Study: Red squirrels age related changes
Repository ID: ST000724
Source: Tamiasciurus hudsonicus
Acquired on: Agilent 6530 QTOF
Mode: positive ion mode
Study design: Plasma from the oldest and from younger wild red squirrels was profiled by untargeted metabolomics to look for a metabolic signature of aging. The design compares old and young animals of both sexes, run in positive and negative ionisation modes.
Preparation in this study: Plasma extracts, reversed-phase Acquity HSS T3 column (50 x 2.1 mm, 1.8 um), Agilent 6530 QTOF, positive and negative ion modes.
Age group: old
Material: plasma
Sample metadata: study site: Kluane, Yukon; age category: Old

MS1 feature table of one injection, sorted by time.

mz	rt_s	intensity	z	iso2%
227.199	1065	2.6e3	-	-
140.994	1067	3.1e3	-	-
233.154	1068	5.4e3	1	-
158.998	1068	1.3e4	-	-
273.148	1068	1.2e4	1	-
251.165	1068	8.3e3	1	-
344.280	1070	1.3e4	1	-
279.101	1070	5.4e3	1	-
295.192	1071	7.0e3	-	-
317.182	1071	4.2e3	1	-
357.205	1072	3.8e3	1	-
230.249	1073	1.2e4	1	-
140.989	1075	2.9e3	-	-
275.165	1075	2.5e3	-	-
223.133	1076	3.7e3	-	-
572.296	1076	2.7e3	-	-
583.216	1077	4.5e3	1	-
294.635	1077	3.9e3	2	-
561.234	1077	4.3e3	1	-
646.186	1077	3.1e3	1	-
405.265	1078	9.8e3	1	9
269.176	1079	4.9e3	-	-
251.167	1079	3.4e3	1	-
427.248	1079	3.1e3	1	-
291.159	1079	1.1e4	1	-
344.228	1079	4.0e3	-	-
221.152	1080	4.4e3	1	-
820.333	1081	3.6e3	-	-
815.835	1082	1.7e4	-	-
529.315	1082	8.3e3	1	10
820.832	1082	6.9e3	2	-
824.572	1082	5.2e3	2	-
828.565	1082	3.4e3	2	-
824.324	1082	3.0e3	-	-
435.289	1082	2.6e3	1	-
820.582	1082	6.3e3	2	-
824.824	1082	5.3e3	2	-
479.337	1082	4.8e3	1	-
828.311	1082	2.7e3	2	-
519.330	1083	8.6e3	1	11
